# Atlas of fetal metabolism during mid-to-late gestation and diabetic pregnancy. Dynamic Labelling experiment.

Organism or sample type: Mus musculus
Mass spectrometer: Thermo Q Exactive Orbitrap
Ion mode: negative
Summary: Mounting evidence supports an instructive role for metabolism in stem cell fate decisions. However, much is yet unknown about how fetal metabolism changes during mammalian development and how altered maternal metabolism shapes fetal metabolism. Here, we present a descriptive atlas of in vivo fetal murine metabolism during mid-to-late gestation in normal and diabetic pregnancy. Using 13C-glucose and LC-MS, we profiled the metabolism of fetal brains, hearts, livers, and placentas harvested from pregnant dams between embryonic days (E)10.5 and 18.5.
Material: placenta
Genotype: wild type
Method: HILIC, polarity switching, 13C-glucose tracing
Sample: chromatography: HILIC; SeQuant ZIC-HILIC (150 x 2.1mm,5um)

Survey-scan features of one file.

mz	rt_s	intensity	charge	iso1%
173.9826	230	1.2e5	-	-
220.0915	230	9.7e4	1	14
149.0439	230	6.8e4	-	-
219.0760	230	6.5e4	-	-
209.0893	230	3.0e4	-	-
415.1817	230	2.7e4	-	-
72.0076	230	2.6e4	-	-
185.1103	230	2.5e4	-	-
181.0351	230	1.6e4	-	-
111.0436	230	1.6e4	-	-
180.0651	230	1.4e4	-	-
224.0816	230	1.2e4	-	-
296.0986	233	9.8e4	-	-
159.0758	233	5.4e4	-	-
110.0344	233	4.0e4	-	-
147.0643	233	2.5e4	-	-
185.0916	233	2.2e4	-	-
152.0078	233	2.1e4	-	-
231.0221	233	1.6e4	-	-
241.0706	233	1.2e4	-	-
156.1014	236	2.2e5	1	9
265.0430	236	4.6e4	-	-
190.0083	236	3.0e4	-	-
245.0379	236	2.8e4	-	-
239.0637	236	2.1e4	-	-
305.0355	236	1.9e4	-	-
162.9588	239	1.6e5	-	-
196.0712	239	1.0e5	-	-
155.0083	239	9.2e4	-	-
173.0075	239	8.4e4	-	-
156.0111	239	2.7e4	-	-
255.9803	239	2.3e4	-	-
322.1129	239	1.9e4	-	-
271.0484	239	1.3e4	-	-
216.1227	239	1.3e4	-	-
307.0510	239	1.0e4	-	-
228.2036	239	9.3e3	-	-
243.0609	243	1.9e5	1	10
126.9035	243	1.7e5	-	-
150.0156	243	9.5e4	-	-
